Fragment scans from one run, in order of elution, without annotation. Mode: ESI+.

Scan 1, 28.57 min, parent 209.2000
peaks <- data.frame(x = c(148.985, 191.052, 182.218, 167.076, 139.146, 152.168, 173.116, 168.005, 58.931),
  rel_int = c(100, 72, 54, 44, 34, 5, 3, 2, 1))

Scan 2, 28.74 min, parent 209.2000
peaks <- data.frame(x = c(190.990, 149.008, 182.162, 166.910, 139.056, 100.077, 163.081, 151.040, 58.942, 167.996),
  rel_int = c(100, 77, 68, 66, 38, 18, 5, 3, 3, 3))

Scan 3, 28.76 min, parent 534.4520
peaks <- data.frame(x = c(517.377, 516.268, 476.321, 477.316, 475.407, 449.258, 525.990, 453.001, 499.283, 256.319),
  rel_int = c(100, 93, 61, 48, 41, 30, 23, 18, 18, 17))

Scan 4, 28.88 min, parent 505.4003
peaks <- data.frame(x = c(505.397, 497.090, 487.384, 488.318, 445.497, 421.078, 447.410, 446.686, 417.206, 420.119),
  rel_int = c(100, 69, 62, 43, 28, 26, 18, 17, 17, 11))

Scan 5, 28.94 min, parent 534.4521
peaks <- data.frame(x = c(534.456, 517.381, 516.448, 477.245, 476.353, 474.062, 449.076, 525.350, 453.123, 475.164),
  rel_int = c(100, 36, 30, 18, 14, 12, 12, 12, 10, 9))

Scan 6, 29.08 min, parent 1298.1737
peaks <- data.frame(x = c(1279.104, 673.673, 1280.969, 1282.038, 1253.149, 1237.976, 1279.930, 1046.048, 1268.072, 1240.444),
  rel_int = c(100, 94, 91, 59, 51, 48, 43, 27, 23, 23))

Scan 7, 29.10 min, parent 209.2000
peaks <- data.frame(x = c(149.024, 191.081, 167.086, 182.215, 139.140, 58.982, 173.109, 168.028, 124.125, 95.001),
  rel_int = c(100, 86, 43, 43, 35, 4, 3, 2, 2, 1))

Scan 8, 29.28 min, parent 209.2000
peaks <- data.frame(x = c(191.149, 149.086, 167.038, 182.205, 139.128, 166.113, 152.140, 190.133, 173.187, 135.161),
  rel_int = c(100, 93, 50, 47, 37, 8, 5, 5, 3, 1))

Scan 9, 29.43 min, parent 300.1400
peaks <- data.frame(x = c(282.342, 283.215, 168.147, 245.143, 165.093, 254.235, 212.257, 241.093, 73.104, 284.167),
  rel_int = c(100, 77, 74, 60, 39, 32, 27, 18, 14, 14))

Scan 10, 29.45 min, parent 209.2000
peaks <- data.frame(x = c(149.025, 191.151, 182.121, 166.895, 139.149, 190.243, 192.233, 163.086, 167.939, 189.173),
  rel_int = c(100, 88, 57, 55, 28, 8, 4, 4, 2, 1))

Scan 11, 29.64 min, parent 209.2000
peaks <- data.frame(x = c(148.989, 191.065, 182.191, 167.026, 139.122, 153.189, 163.202, 152.154, 168.017, 181.191),
  rel_int = c(100, 88, 58, 43, 41, 13, 4, 4, 3, 2))

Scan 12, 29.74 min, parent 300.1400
peaks <- data.frame(x = c(283.177, 282.203, 245.074, 243.022, 242.003, 258.152, 227.184, 179.225, 82.914, 254.153),
  rel_int = c(100, 66, 58, 49, 47, 45, 33, 24, 24, 21))

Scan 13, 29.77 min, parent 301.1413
peaks <- data.frame(x = c(245.078),
  rel_int = c(100))

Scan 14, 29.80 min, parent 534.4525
peaks <- data.frame(x = c(516.481, 517.428, 476.201, 475.302, 186.086, 474.383, 477.105, 449.164, 525.383, 499.364),
  rel_int = c(100, 83, 59, 53, 53, 50, 44, 41, 24, 23))

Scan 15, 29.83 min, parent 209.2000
peaks <- data.frame(x = c(149.023, 191.057, 182.201, 167.106, 139.117, 153.176, 173.113, 121.121, 206.221, 69.044),
  rel_int = c(100, 84, 53, 47, 30, 8, 4, 2, 2, 1))

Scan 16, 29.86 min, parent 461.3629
peaks <- data.frame(x = c(289.065, 303.121, 141.111, 155.127, 85.112, 99.103, 307.156, 321.147, 149.060, 443.226),
  rel_int = c(100, 91, 84, 60, 41, 40, 37, 32, 10, 9))

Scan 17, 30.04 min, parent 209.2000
peaks <- data.frame(x = c(191.083, 149.041, 167.079, 182.200, 139.097, 209.199, 152.184, 168.053, 181.097, 149.931),
  rel_int = c(100, 99, 60, 50, 36, 11, 8, 3, 3, 2))

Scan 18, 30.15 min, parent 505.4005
peaks <- data.frame(x = c(505.395, 497.162, 487.308, 445.282, 488.162, 447.248, 421.126, 446.349, 387.209, 420.280),
  rel_int = c(100, 53, 39, 23, 20, 18, 12, 11, 10, 8))

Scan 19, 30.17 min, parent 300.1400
peaks <- data.frame(x = c(283.120, 282.072, 245.195, 214.942, 240.149, 260.791, 196.042, 174.172, 171.149, 239.173),
  rel_int = c(100, 81, 55, 36, 35, 32, 20, 16, 15, 15))

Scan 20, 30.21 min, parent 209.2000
peaks <- data.frame(x = c(191.049, 149.036, 167.060, 182.199, 100.139, 166.179, 152.194, 189.992, 127.069, 192.201),
  rel_int = c(100, 83, 54, 50, 17, 5, 5, 2, 2, 1))

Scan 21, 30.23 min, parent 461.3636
peaks <- data.frame(x = c(289.081, 303.079, 141.127, 155.124, 99.126, 85.089, 307.148, 321.131, 149.007, 443.332),
  rel_int = c(100, 86, 76, 60, 39, 39, 35, 28, 9, 7))

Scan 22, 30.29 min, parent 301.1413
peaks <- data.frame(x = c(301.146, 301.203, 301.000, 301.092),
  rel_int = c(100, 1, 1, 1))

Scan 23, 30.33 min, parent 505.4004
peaks <- data.frame(x = c(497.083, 487.325, 447.261, 488.483, 445.185, 420.419, 421.259, 470.276, 446.105, 448.219),
  rel_int = c(100, 93, 81, 68, 61, 22, 22, 20, 18, 18))

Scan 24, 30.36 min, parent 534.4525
peaks <- data.frame(x = c(517.324, 516.347, 477.228, 476.204, 473.872, 475.112, 448.938, 493.266, 449.893, 499.359),
  rel_int = c(100, 49, 46, 39, 38, 36, 31, 23, 19, 17))

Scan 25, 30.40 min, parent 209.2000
peaks <- data.frame(x = c(191.032, 149.023, 167.097, 182.182, 139.064, 153.131, 100.112, 83.113, 163.072, 135.130),
  rel_int = c(100, 81, 48, 48, 29, 12, 12, 3, 3, 2))

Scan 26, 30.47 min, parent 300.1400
peaks <- data.frame(x = c(283.245, 282.305, 245.282, 207.013, 240.059, 170.050, 258.077, 217.109, 154.143, 190.028),
  rel_int = c(100, 35, 34, 18, 18, 10, 6, 6, 5, 5))

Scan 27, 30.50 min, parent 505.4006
peaks <- data.frame(x = c(497.069, 487.432, 488.420, 447.321, 445.346, 283.010, 420.335, 421.226, 417.298, 448.073),
  rel_int = c(100, 88, 57, 55, 49, 28, 27, 23, 19, 18))

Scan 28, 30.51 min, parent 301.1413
peaks <- data.frame(x = c(301.146, 301.203, 301.076, 301.096, 301.234),
  rel_int = c(100, 1, 1, 1, 1))

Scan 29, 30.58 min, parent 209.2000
peaks <- data.frame(x = c(149.015, 191.056, 182.209, 167.097, 139.167, 209.204, 152.163, 153.152, 150.017, 192.194),
  rel_int = c(100, 70, 40, 34, 34, 9, 4, 4, 2, 2))

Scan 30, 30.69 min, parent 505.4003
peaks <- data.frame(x = c(505.404, 487.406, 447.534, 445.207, 446.485, 488.446, 497.019, 406.770, 387.316, 437.151),
  rel_int = c(100, 39, 30, 23, 20, 20, 16, 8, 8, 7))

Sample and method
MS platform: LTQ Velos ETD
Method: lipidomics LC-MS/MS positive mode
Run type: pooled QC
Project: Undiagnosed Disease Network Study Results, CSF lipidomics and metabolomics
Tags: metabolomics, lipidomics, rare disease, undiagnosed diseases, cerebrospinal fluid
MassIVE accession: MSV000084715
